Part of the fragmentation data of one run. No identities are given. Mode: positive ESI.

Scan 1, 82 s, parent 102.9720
+++ (> 50 %): [84.9619]
++ (15–50 %): [79.0196 99.5360 102.9716]
+ (≤ 15 %): [98.2076 98.4977]

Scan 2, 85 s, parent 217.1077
+++ (> 50 %): [217.1054]
+ (≤ 15 %): [105.0338 130.9975 157.0853 160.9949 162.0061 170.9588 174.0898 174.9759 176.7836 182.9757 188.9752 191.0248 206.1971 209.0712 214.9303]

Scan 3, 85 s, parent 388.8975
+++ (> 50 %): [252.9763 260.9196 274.8942 295.9465 297.0969 316.8430 326.9253 352.1769 354.8702 354.9033 370.8866 372.9153 388.9008]
++ (15–50 %): [239.8866 258.8742 273.8432 291.8634 316.0599 330.3903 332.8780 341.2341 342.3758 350.8759 362.3730 368.8777 377.3753 378.8506 387.2227]

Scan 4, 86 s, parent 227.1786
+++ (> 50 %): [227.1757]
++ (15–50 %): [114.0935]
+ (≤ 15 %): [96.0795 161.9669 164.9259 166.9613 181.0691 183.1088 184.9688 191.1592 204.9467 209.1623 216.9695 222.0260]

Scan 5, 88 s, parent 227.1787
+++ (> 50 %): [227.1770]
++ (15–50 %): [184.9733]
+ (≤ 15 %): [84.9586 96.0842 114.0945 134.0083 156.9755 182.9172 183.1136 185.9710 186.9366 202.9823 207.9314 209.0709]

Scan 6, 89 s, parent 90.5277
+++ (> 50 %): [79.0207]
++ (15–50 %): [88.0210]

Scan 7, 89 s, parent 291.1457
+++ (> 50 %): [291.1424]
++ (15–50 %): [157.0820]
+ (≤ 15 %): [156.0737 157.0539 157.1064 158.0883 160.9598 184.2355 184.8930 208.8897 221.9270 233.9160 234.9510 239.9347 242.8921 243.1709 250.9343 251.9149 260.9228 267.9170 269.9219 270.0008 270.9178 270.9561 272.1559 272.9317 289.1317]

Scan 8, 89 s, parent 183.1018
+++ (> 50 %): [133.9778 159.9686 177.9801 183.0985]
++ (15–50 %): [113.9632 141.9595 162.0074 163.9626 175.9579 177.0184]
+ (≤ 15 %): [84.9586 132.1434 134.0505 146.9542 152.0605 164.0444]

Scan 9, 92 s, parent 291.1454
+++ (> 50 %): [291.1422]
++ (15–50 %): [157.0882 269.9198]
+ (≤ 15 %): [158.0849 182.0904 197.1390 224.8931 228.8855 229.1143 248.8922 251.8914 252.9263 261.9107 266.9086 269.8493 271.9558 278.9234 289.1221]

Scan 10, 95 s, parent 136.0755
+++ (> 50 %): [136.0721]
++ (15–50 %): [116.9638]
+ (≤ 15 %): [102.9681 105.5608 110.4688]

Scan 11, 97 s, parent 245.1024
+++ (> 50 %): [245.0996]
++ (15–50 %): [211.9564 228.9983 239.9445]
+ (≤ 15 %): [198.9571 199.0776 225.9989]

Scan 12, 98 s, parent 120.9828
+++ (> 50 %): [84.9602 102.9705]
++ (15–50 %): [120.9821]
+ (≤ 15 %): [85.9587 102.0163 102.0320 103.9099]

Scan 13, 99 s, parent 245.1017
+++ (> 50 %): [245.1024]
+ (≤ 15 %): [193.0824 217.0648 240.9778 243.2940]

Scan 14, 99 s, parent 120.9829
+++ (> 50 %): [84.9602]
++ (15–50 %): [102.9721 120.9816]
+ (≤ 15 %): [79.0207 84.9996 88.0267]

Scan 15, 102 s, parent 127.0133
+++ (> 50 %): [84.9613 114.0487]
++ (15–50 %): [89.9627 99.0045 107.9490 110.0112 117.9996 118.0281 120.9793]

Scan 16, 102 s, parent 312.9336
+++ (> 50 %): [276.9099 294.9170 312.9307]
++ (15–50 %): [180.9202 207.0612 258.8977 269.9194 271.9167 293.9232 296.8987]
+ (≤ 15 %): [157.0811 197.0121 197.2347 230.9341 233.9374 240.8899 255.9017 267.1861 267.2430 268.8711 277.8894 277.9314 285.1598 287.0465 295.9139 302.9029]

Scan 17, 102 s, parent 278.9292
+++ (> 50 %): [180.9516 231.0921 232.1177 232.9379 233.9044 266.9504 269.9204 278.9283]
++ (15–50 %): [209.0396 211.9580 212.9224 224.8873 230.9306 231.9231 233.0712 235.0591 243.2194 251.0809 252.0597 256.0095 259.8914 260.9258 268.9426 268.9702 276.9406 276.9910 277.0200 277.0927]

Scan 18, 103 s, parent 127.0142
+++ (> 50 %): [99.0035]
++ (15–50 %): [88.9544 110.0061 114.0479 115.0511]
+ (≤ 15 %): [108.9862]

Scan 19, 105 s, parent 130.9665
+++ (> 50 %): [89.0617]

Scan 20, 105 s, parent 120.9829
+++ (> 50 %): [84.9601 102.9723]
++ (15–50 %): [120.9822]
+ (≤ 15 %): [85.9632 88.0208]

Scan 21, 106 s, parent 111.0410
+++ (> 50 %): [79.0198 88.0249]
++ (15–50 %): [91.0298 97.0284 99.0032 100.0371 109.0386]
+ (≤ 15 %): [74.9974 82.0396]

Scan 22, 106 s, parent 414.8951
+++ (> 50 %): [314.8430 350.8942 359.3803 368.8743 378.8719 386.8878 388.3433]
++ (15–50 %): [187.0427 249.9048 254.0983 273.8618 294.8332 300.8918 300.9523 303.2794 311.8766 312.8365 321.8376 332.8781 350.8700 351.8816 359.8741 375.8920 380.8290 397.8801 399.0335 399.9019 412.9667]

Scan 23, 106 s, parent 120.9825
+++ (> 50 %): [84.9604 102.9704 120.9818]
+ (≤ 15 %): [79.0173 84.9827 85.0150 100.0319]

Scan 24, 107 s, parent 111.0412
+++ (> 50 %): [88.0227]
++ (15–50 %): [87.0053 97.0289 99.0175 100.0323 109.0360]

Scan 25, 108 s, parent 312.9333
+++ (> 50 %): [294.9175 312.9294]
++ (15–50 %): [226.9967 258.8892 259.8980 260.9078 261.9114 270.9250 276.9049 293.1154 302.9067]
+ (≤ 15 %): [253.8777 286.9469 292.9542 293.9507 296.0509 296.8851 299.2589 304.8866 309.0553 311.2391]

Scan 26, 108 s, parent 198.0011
+++ (> 50 %): [174.9807]
++ (15–50 %): [133.0652 138.9745 139.0363 152.0487 156.9763 177.0433 177.1189 180.0538 180.9466 189.9443]
+ (≤ 15 %): [175.0065 179.9913 193.9829]

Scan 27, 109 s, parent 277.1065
+++ (> 50 %): [230.9305 234.9600 277.1071]
++ (15–50 %): [148.9925 166.0963 194.9088 195.9071 198.9325 199.9563 213.0861 232.1098 232.9275 236.9437 237.0659 241.9216 248.9468 252.9660 257.9720 260.1593 260.9164 266.9527 268.9481 275.1124]
+ (≤ 15 %): [198.9550 212.9236 231.9278 245.0669 254.9455]

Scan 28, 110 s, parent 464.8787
+++ (> 50 %): [410.8404 446.8657 464.8751]
++ (15–50 %): [303.8181 316.8511 330.8433 330.8876 350.8776 357.8528 370.8908 374.8188 392.8383 411.8472 428.8515 430.9172 447.8646]
+ (≤ 15 %): [228.1129 281.8980 292.9001 314.8536 332.8543 332.8754 351.8772 356.8091 369.8874 398.8596 412.1732 462.8486]

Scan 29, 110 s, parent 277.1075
+++ (> 50 %): [277.1072]
++ (15–50 %): [215.9104 248.9396 269.9166]
+ (≤ 15 %): [163.0307 193.0027 194.9064 198.9998 212.9124 219.0575 224.0692 228.9235 230.9280 231.9284 233.0751 234.9558 235.9501 237.0000 237.0648 239.8884 240.9021 242.8996 249.0674 258.9224 266.9459 268.9484 272.8899 275.1115]

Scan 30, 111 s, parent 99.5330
+++ (> 50 %): [88.0234 99.5306]
++ (15–50 %): [90.5255 97.0273]
+ (≤ 15 %): [79.3101 79.4475 88.1538]

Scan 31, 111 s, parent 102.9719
+++ (> 50 %): [84.9599]
+ (≤ 15 %): [88.0222 97.0258 102.9725]

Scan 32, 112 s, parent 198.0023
+++ (> 50 %): [198.0039]
++ (15–50 %): [84.9570 150.9916 174.9726 178.9878]
+ (≤ 15 %): [140.9609 177.0016 194.9936]

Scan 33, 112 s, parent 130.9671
+++ (> 50 %): [113.9588]
++ (15–50 %): [116.9296]

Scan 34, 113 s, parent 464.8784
+++ (> 50 %): [314.8582 368.8965 428.8499 446.8612 464.8811]
++ (15–50 %): [253.9791 282.8998 294.8533 315.8630 328.3739 350.8801 351.8843 356.8079 371.3777 374.8225 376.8213 379.8849 380.3903 386.8944 392.8211 393.8302 410.8355 420.8174 421.0329 430.8803 448.9031 450.7310 461.7343]

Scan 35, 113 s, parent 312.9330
+++ (> 50 %): [276.9112 294.9165 312.9326]
++ (15–50 %): [133.0865 174.0081 196.9056 252.9466 258.8959 281.9954 289.9193 292.3193 296.9068 296.9315]
+ (≤ 15 %): [260.8967 285.0797 291.2756 291.9441 296.0397 311.1772 311.2294]

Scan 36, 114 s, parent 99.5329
+++ (> 50 %): [90.5254 97.0282 99.5345]
++ (15–50 %): [88.0231 97.5334]
+ (≤ 15 %): [89.4454]

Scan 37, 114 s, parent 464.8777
+++ (> 50 %): [368.8851 374.8182 428.8554 446.8547 464.8775]
++ (15–50 %): [254.8763 296.8403 315.8507 324.8618 325.8978 332.8669 343.8691 349.9302 350.8752 356.8158 374.3023 375.9070 384.0223 394.8285 402.8412 410.8595 412.8428 424.8304 426.3311 429.8546 430.8489 447.8725 451.3281]

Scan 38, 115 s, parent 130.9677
+++ (> 50 %): [86.0993 113.9597]
+ (≤ 15 %): [84.2701]

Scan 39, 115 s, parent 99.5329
+++ (> 50 %): [88.0248]
++ (15–50 %): [79.0245 97.0273]

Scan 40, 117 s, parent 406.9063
+++ (> 50 %): [205.9177 223.9293 316.8533 350.8785 388.8885 397.8532]
++ (15–50 %): [187.9099 241.9128 242.9381 243.0469 250.9399 251.9110 266.8865 267.2289 275.8599 288.3336 288.9080 289.0678 306.8994 315.8479 336.8682 341.8857 354.8773 359.8833 364.8464 368.8899 370.8970 396.8523]

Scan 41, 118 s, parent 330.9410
+++ (> 50 %): [294.9166 313.1881 313.9252 330.9399]
++ (15–50 %): [149.1394 201.0874 216.1238 227.9673 242.9122 249.9411 258.8958 260.9020 264.0765 276.9026 295.9102 312.9245 313.2357 314.9305 321.8799 329.1678 329.2343]
+ (≤ 15 %): [269.8584 278.9060 303.1862 311.0293 311.2148 313.1573 329.1103]

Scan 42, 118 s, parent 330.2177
+++ (> 50 %): [258.9008 276.9082 312.9278 313.1874]
++ (15–50 %): [101.0592 133.0840 139.0377 140.0463 203.0593 227.8901 249.1136 251.9080 253.0666 254.9276 255.8894 256.8690 259.9082 268.9472 277.9037 278.8550 286.9057 292.0526 294.9195 307.0920 313.9742 314.8811 314.9202 321.2019]

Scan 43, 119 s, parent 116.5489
+++ (> 50 %): [106.4992 114.0129]
++ (15–50 %): [115.0081]

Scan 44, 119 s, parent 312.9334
+++ (> 50 %): [276.9091 294.9186 312.9296]
++ (15–50 %): [232.9408 273.0189 296.9116]
+ (≤ 15 %): [89.0577 107.0856 110.0635 133.0828 145.0729 194.9086 195.0871 195.1251 207.1181 217.1509 222.1207 235.9010 240.8855 258.9066 259.0332 266.1513 272.0664 278.9040 306.9479 307.8974 311.1862 311.2089]

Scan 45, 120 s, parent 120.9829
+++ (> 50 %): [84.9606 120.9812]
++ (15–50 %): [102.9711]
+ (≤ 15 %): [84.0130]

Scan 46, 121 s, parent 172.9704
+++ (> 50 %): [124.9747 133.9798 172.9679]
++ (15–50 %): [106.9631 130.0384 140.0521 148.0534 152.0639]
+ (≤ 15 %): [96.9963 158.9228 170.9620]

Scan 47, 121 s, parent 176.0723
+++ (> 50 %): [176.0706]
++ (15–50 %): [154.0562]
+ (≤ 15 %): [105.0315 119.0410 120.9505 132.0450 133.9744 138.9610 140.9595 146.0273 153.0540 156.9674 158.0018 158.9705 159.9680 167.0214]

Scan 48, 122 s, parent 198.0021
+++ (> 50 %): [198.0011]
++ (15–50 %): [138.0534 157.9754 166.9514 169.1324 174.9828 175.9635 181.9430 193.9622]
+ (≤ 15 %): [192.9786 192.9968 194.0886]

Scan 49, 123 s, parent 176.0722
+++ (> 50 %): [176.0694]
++ (15–50 %): [125.0012 142.9830 154.0524 156.9726 158.0035]
+ (≤ 15 %): [121.0270 133.9808 138.9528 145.9983 157.0843 158.9653 163.0238]

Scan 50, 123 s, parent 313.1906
+++ (> 50 %): [276.9094 294.9170]
++ (15–50 %): [102.0643 145.0832 151.0978 168.0694 277.9024 305.8751 313.1859]
+ (≤ 15 %): [97.0642 139.0403 176.0850 189.1145 205.0177 226.8647 235.2335 252.1488 258.9015 260.8956 269.1552 271.0013 282.2056 283.1818 285.0519 286.8871 296.9157 297.1556 298.2159]

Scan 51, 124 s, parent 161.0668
+++ (> 50 %): [161.0646]
++ (15–50 %): [139.0531 143.9964]
+ (≤ 15 %): [84.9593 100.9941 102.9701 104.0307 104.0836 113.0377 118.0369 119.0020 125.9852 126.0446 128.0414 130.0475 131.0020 137.0074 139.9826 141.0455 148.0575 148.8925]

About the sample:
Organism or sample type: Homo sapiens
Mass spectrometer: maXis
Sample: method: C18 reverse phase, ESI positive, maXis; clinical group: healthy; extract: ethanol-water 1:1; material: facial skin swab
Study: Shiseido skin samples
Accession: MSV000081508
